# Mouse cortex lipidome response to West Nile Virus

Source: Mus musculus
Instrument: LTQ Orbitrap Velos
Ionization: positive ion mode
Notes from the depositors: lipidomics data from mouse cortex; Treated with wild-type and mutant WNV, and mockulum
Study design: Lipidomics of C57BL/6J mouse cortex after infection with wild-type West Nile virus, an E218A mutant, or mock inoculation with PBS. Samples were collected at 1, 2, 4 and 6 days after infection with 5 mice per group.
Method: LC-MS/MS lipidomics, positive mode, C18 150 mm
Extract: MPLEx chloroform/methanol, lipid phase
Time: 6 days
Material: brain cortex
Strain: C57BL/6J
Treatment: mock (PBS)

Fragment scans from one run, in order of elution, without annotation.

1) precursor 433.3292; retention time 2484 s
85.080/19 99.127/9 127.020/45 141.026/50 148.993/4 210.903/4 275.043/85 289.042/100 293.155/16 307.095/18 320.888/24 321.805/2 322.879/17 416.323/5

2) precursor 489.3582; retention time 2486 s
206.037/5 208.034/8 294.354/2 350.349/36 351.327/5 388.300/8 406.301/24 407.410/3 436.381/2 471.387/64 472.368/100 473.363/25

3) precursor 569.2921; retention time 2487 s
345.043/11 401.106/57 457.168/100 513.230/3

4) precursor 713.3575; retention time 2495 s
171.026/27 173.149/22 211.118/24 247.203/30 361.417/27 405.278/22 416.058/28 439.414/44 456.546/43 457.424/67 461.464/23 469.220/53 479.584/23 589.569/27 613.651/23 615.030/84 615.791/82 620.480/84 625.583/26 628.172/56 650.260/56 656.098/23 657.291/71 667.497/37 669.181/53 670.535/100 694.624/89 695.349/32

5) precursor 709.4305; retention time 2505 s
184.105/32 324.196/37 360.367/27 452.157/64 520.613/23 527.848/26 528.579/76 529.615/48 555.449/56 576.673/21 577.407/18 589.693/62 611.450/80 621.384/43 622.543/43 624.446/83 627.718/13 628.425/19 635.306/19 645.461/56 652.799/25 663.544/18 664.376/82 665.509/72 672.490/31 679.265/18 690.619/33 691.361/100

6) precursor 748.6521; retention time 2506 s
184.173/31 245.216/4 266.276/4 311.253/7 359.281/22 364.307/10 390.306/46 435.427/32 463.223/7 465.364/9 467.288/4 490.941/7 555.754/4 572.431/7 605.629/22 607.703/16 625.651/6 650.538/100 651.596/25 663.301/4 674.501/10 688.838/6 689.927/12 691.496/5 693.389/7 702.568/5 730.524/52 731.591/7

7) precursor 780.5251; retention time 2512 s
183.950/6 281.215/3 373.299/4 386.395/3 406.230/3 440.227/2 457.506/4 562.266/5 573.397/3 590.343/4 592.312/6 602.491/4 621.504/6 639.521/100 661.379/2 662.533/3 668.575/4 682.682/7 695.437/4 719.492/13 720.501/14 721.604/9 737.440/16 738.223/3 753.664/4 762.703/21 763.561/5

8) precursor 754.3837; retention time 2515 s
184.047/9 414.119/8 433.365/11 449.276/12 461.502/8 474.681/11 477.314/8 480.870/12 487.492/13 491.093/7 522.427/9 566.499/7 571.575/10 606.410/7 615.162/7 617.717/6 622.603/7 642.425/11 655.680/100 656.613/21 677.085/9 691.526/9 694.453/18 695.571/43 708.523/14 711.465/11 735.467/12 736.518/22

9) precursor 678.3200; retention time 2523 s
237.284/3 289.305/3 303.278/17 321.326/49 339.905/100 380.286/3 468.264/7 496.154/13 510.047/7 524.200/17 538.146/12 552.334/12 566.245/21 580.320/21 581.078/4 593.081/3 594.223/20 608.185/19 610.543/3 616.081/4 622.406/6 623.335/3 631.674/2 636.508/5 659.556/4 660.443/5 661.448/5 669.427/5

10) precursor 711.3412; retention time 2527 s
337.264/2 591.561/6 613.541/6 626.417/3 665.484/3 692.697/3 693.526/7 694.365/100

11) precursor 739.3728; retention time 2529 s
183.964/9 267.240/9 337.747/12 349.803/7 364.111/8 391.106/8 478.431/7 489.409/7 597.382/15 614.450/15 615.599/9 641.495/18 651.266/18 654.099/18 669.666/8 675.625/22 678.654/8 680.478/100 682.447/15 687.279/14 693.519/27 694.427/48 695.333/10 710.491/17 720.578/30 721.698/49 727.709/14 731.219/15

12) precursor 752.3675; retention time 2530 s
184.054/38 185.039/17 217.119/14 380.430/27 391.356/17 392.261/17 472.463/13 479.426/15 496.387/29 497.356/35 526.583/21 538.493/14 555.369/15 560.956/15 608.897/16 610.717/27 636.763/14 652.481/16 653.690/100 654.659/52 665.353/28 688.624/21 706.637/16 715.077/24 720.666/20 723.679/25 733.851/81 734.648/49

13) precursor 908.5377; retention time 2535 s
430.840/2 649.611/24 650.638/2 723.644/10 724.578/100 725.530/2 811.690/4 824.582/21

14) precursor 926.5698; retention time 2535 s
92.870/4 101.024/4 123.931/4 124.937/28 142.947/24 152.824/4 206.871/4 218.911/4 262.756/4 275.744/3 283.019/4 286.989/19 372.274/4 422.313/4 467.553/4 468.501/4 474.926/4 476.440/4 497.312/4 509.202/100 510.207/14 511.216/70 515.054/5 591.453/4 666.510/5 737.501/7 839.455/93 869.396/4

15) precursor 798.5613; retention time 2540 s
184.062/23 496.461/3 674.700/3 738.501/2 739.551/11 755.577/4 777.327/3 780.542/100 789.604/3

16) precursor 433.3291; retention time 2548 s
99.090/8 127.042/35 141.060/48 148.950/8 208.927/6 210.912/9 275.065/100 289.079/91 293.215/5 307.109/12 318.946/11 320.909/74 321.967/7 322.868/59 415.368/7 416.364/5

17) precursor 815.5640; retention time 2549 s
124.905/15 159.887/16 184.073/46 198.973/50 375.368/16 437.165/17 465.234/86 477.974/13 487.217/54 505.231/22 509.200/100 521.613/17 540.422/13 559.205/16 597.265/17 653.982/15 717.465/20

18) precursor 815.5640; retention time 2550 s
198.973/50 272.159/16 306.186/11 465.373/88 485.429/46 505.055/24 509.361/53 545.349/29 549.516/18 553.838/13 597.633/12 603.532/16 627.628/15 630.763/63 644.610/13 659.683/14 674.588/12 697.505/13 717.156/48 717.778/52 755.781/12 756.476/17 758.015/22 772.412/89 784.024/11 797.650/100 798.621/37 811.494/25

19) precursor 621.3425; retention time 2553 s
160.993/4 172.988/3 207.024/2 225.020/15 229.127/9 238.983/14 281.104/5 295.239/3 337.169/14 351.266/4 415.152/100 433.221/3 509.229/4 565.289/23

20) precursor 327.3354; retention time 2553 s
98.984/100 133.086/7 153.068/6 164.920/14 174.991/29 219.099/5 233.035/12 247.978/4 304.006/5

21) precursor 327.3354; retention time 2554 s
133.093/4 174.908/10 177.171/3 197.034/4 245.037/4 250.919/100 266.942/12 281.227/18 299.238/5 309.196/28 310.291/3

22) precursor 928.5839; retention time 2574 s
268.979/3 286.989/100 287.993/15 305.000/4 313.273/2 623.501/15 766.443/2

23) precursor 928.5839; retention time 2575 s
286.933/97 287.931/13 623.570/100 663.530/5 664.542/9 671.378/4 672.369/3 766.314/3 841.575/3 883.537/5

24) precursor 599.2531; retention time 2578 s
133.150/12 195.111/10 223.124/10 245.298/9 269.098/16 305.268/14 311.293/15 313.115/78 316.251/22 318.234/43 343.305/27 367.225/11 382.386/12 385.068/13 403.357/19 408.472/16 435.109/11 463.539/12 481.414/7 499.289/17 535.562/77 542.378/14 543.263/100 553.210/68 555.290/13 563.452/9 580.662/34 581.604/59

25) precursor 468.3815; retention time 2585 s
170.981/2 309.196/44 311.124/15 329.182/47 365.211/100 367.171/56 396.422/2 422.481/3 423.375/12 450.360/5 451.318/6 452.413/3

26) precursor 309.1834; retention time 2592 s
137.178/8 139.135/14 147.052/6 152.131/15 161.196/7 164.855/21 171.092/23 179.115/9 183.018/11 193.156/37 197.078/12 213.200/10 219.215/14 227.204/16 239.202/20 241.211/28 249.157/36 250.850/26 255.058/16 264.089/28 273.156/45 291.237/68 292.238/100 295.240/44

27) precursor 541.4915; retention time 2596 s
144.179/3 201.082/14 220.197/4 249.275/4 283.109/9 293.866/3 324.234/3 327.199/4 333.206/3 369.358/3 370.324/4 374.352/4 399.008/3 412.425/5 438.399/8 456.809/6 460.383/3 465.214/5 468.393/6 478.471/22 481.329/8 483.444/4 496.438/38 505.579/12 523.309/53 524.401/100 525.044/8 532.626/3

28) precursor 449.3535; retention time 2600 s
85.044/22 86.113/14 100.137/6 111.130/5 141.072/56 142.047/54 143.146/14 149.066/10 149.952/7 277.269/5 289.120/24 290.060/38 291.101/59 307.295/22 308.150/59 309.225/100 321.707/8 337.216/7 377.336/24 389.308/5 391.303/7 393.202/5 403.279/16 404.348/10 405.404/9 431.407/54 432.410/22 433.201/8

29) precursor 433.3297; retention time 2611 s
98.984/100 149.023/16 170.096/4 208.069/11 208.953/19 210.950/24 212.946/3 292.298/2 320.918/4 322.915/4 350.241/18 416.289/19

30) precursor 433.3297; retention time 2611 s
85.091/4 99.066/3 127.122/7 141.116/12 148.988/10 170.144/3 208.032/6 208.950/9 210.943/11 275.061/21 289.113/25 293.266/4 307.129/3 318.940/15 320.875/100 321.890/2 322.894/87 350.252/14 415.323/3 416.334/23

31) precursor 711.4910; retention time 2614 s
119.085/11 155.011/3 250.251/10 251.256/8 252.258/3 262.252/83 263.255/100 264.258/43 265.274/4 266.272/2 280.263/8 281.266/8 282.268/3 285.297/3 530.518/5 532.537/4 548.533/4

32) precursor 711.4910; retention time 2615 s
155.058/6 249.264/9 262.241/58 263.278/80 264.227/23 265.181/15 275.290/7 347.261/8 379.283/6 402.249/5 419.384/5 475.325/5 518.532/5 529.496/77 530.610/100 531.588/39 532.674/29 546.461/16 547.660/28 548.724/12 549.574/9 575.612/20 613.471/7 632.585/13 647.635/11 692.676/7 693.441/6 694.311/5

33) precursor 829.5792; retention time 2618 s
183.988/4 203.102/10 219.032/100 504.246/3 573.488/4 575.507/2 623.715/2 644.673/4 688.763/12 728.461/2 731.545/3 732.347/3 733.761/2 742.482/5 749.646/11 770.383/5 784.624/3 786.539/12 811.663/7 812.663/4

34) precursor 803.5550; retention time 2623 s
184.067/2 203.124/6 204.119/3 205.228/3 219.153/90 220.093/68 221.141/32 505.235/2 558.812/2 561.484/3 562.284/8 615.540/2 617.356/10 618.427/3 653.983/3 729.414/8 730.566/19 740.718/2 785.322/24 786.444/100 794.476/2

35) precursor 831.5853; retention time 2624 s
110.021/4 120.966/21 184.072/2 207.997/100 209.001/8 219.174/17 220.177/11 624.506/14 645.485/3 646.487/32 672.504/6

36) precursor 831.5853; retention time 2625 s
207.958/16 623.569/5 624.629/15 646.529/100 664.671/2 733.691/19 743.623/2 744.541/45 813.523/20

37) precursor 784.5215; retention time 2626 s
90.010/4 116.854/4 120.971/4 163.111/13 165.911/3 184.073/90 185.077/5 189.209/4 198.810/4 203.142/19 204.145/12 206.755/3 207.997/7 219.174/100 220.177/45 260.164/18 261.167/9 281.785/4 346.174/8 347.180/11 379.100/3 436.332/8 437.333/7 485.580/4 493.305/4 570.213/4 686.426/59 781.763/4

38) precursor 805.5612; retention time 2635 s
152.006/32 219.174/20 241.156/23 370.172/100 588.338/60

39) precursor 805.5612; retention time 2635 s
241.212/7 370.104/45 588.320/100

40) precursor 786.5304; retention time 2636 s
184.020/50 265.290/30 380.171/46 385.395/24 389.365/39 420.270/10 437.177/52 438.334/27 444.513/16 467.292/13 628.142/23 646.448/57 649.773/33 688.494/32 699.606/20 744.487/33 758.873/54 768.471/100 771.520/51

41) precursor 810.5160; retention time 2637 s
95.085/2 152.007/7 154.011/2 173.868/2 184.073/65 187.219/2 207.998/8 219.176/2 220.176/2 241.156/2 242.159/3 313.273/3 314.278/4 331.743/2 341.710/2 370.174/3 371.175/10 372.179/11 373.180/4 455.151/2 590.346/5 591.349/6 592.353/5 597.783/2 624.494/2 625.507/12 666.986/2 810.517/100

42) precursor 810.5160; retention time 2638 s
184.043/17 241.167/8 315.142/6 370.200/17 371.172/29 372.246/32 373.121/27 374.144/16 427.360/6 544.097/6 572.284/12 588.491/11 589.370/24 590.396/76 591.324/100 592.382/77 593.109/6 612.675/6 623.652/10 624.598/17 625.553/96 669.469/10 682.692/7 712.450/16 723.576/12 751.738/16 792.540/31 793.640/8

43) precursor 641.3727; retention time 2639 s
177.056/7 195.050/68 321.343/10 341.291/21 347.239/6 365.283/18 481.585/5 493.346/5 509.249/12 517.604/7 526.456/8 552.282/11 569.445/6 575.563/5 577.589/27 578.592/100 579.616/7 581.514/8 585.498/21 596.550/21 597.520/7 605.526/6 606.362/8 609.529/7 623.555/60 624.494/20 632.960/12 639.297/7

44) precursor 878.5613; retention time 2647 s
208.029/6 223.811/7 288.122/5 466.980/6 494.525/8 502.320/6 529.130/15 543.307/5 574.646/6 601.460/5 622.633/5 624.661/6 693.567/36 746.665/6 776.310/5 780.712/17 791.573/100 796.983/5 802.712/11 818.663/8 819.925/7 833.660/10 834.470/9 843.783/10 859.777/9 860.885/20 861.721/32 878.574/5

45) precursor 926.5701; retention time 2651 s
220.045/19 301.328/20 308.970/10 342.246/13 456.367/21 487.202/13 499.520/41 506.527/14 546.367/25 567.597/18 597.344/14 617.254/23 630.707/13 655.865/22 666.531/28 789.366/25 827.876/16 828.926/38 839.621/32 849.012/13 858.437/10 865.113/21 866.829/39 868.811/11 890.509/24 908.584/53 909.894/27 926.566/100

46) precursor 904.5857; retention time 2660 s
259.192/4 287.030/60 287.992/23 599.599/100 625.240/4 626.381/5 640.561/13 648.352/5 681.648/2 719.365/11 799.405/2 806.764/6 817.675/2 861.829/3 886.611/13 904.588/61

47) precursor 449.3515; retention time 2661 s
111.127/10 141.135/37 142.141/100 150.946/4 169.135/13 195.186/10 197.138/11 235.149/15 240.204/5 245.203/5 253.201/25 259.295/16 289.229/43 290.052/72 291.217/52 297.131/8 303.314/9 308.114/39 309.193/44 313.273/33 324.082/13 349.309/26 365.094/5 367.429/13 389.118/9 403.433/17 431.436/61 432.332/27

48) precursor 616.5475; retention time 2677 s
264.253/100 285.271/5 297.366/10 329.020/15 331.124/10 372.959/9 387.411/11 476.117/6 498.339/23 504.417/6 510.652/12 518.954/11 539.292/10 553.599/27 571.779/8 599.498/18 601.334/5

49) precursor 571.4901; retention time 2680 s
154.181/27 233.025/14 271.335/18 272.997/23 295.345/24 306.236/29 439.073/36 498.294/15 499.502/32 553.634/100 554.543/64

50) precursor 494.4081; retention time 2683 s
352.765/18 422.353/4 434.283/7 447.510/11 449.430/100 476.155/19 477.273/3

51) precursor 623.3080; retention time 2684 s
141.034/9 143.011/8 155.045/7 157.113/10 159.088/12 169.063/12 171.164/9 183.168/9 185.076/18 195.122/7 197.052/11 199.127/11 201.219/10 209.152/7 211.103/10 213.113/8 223.162/7 225.161/7 239.205/19 253.305/9 267.315/14 293.288/11 297.293/8 311.328/9 313.268/100 322.116/10 367.272/19 606.264/21
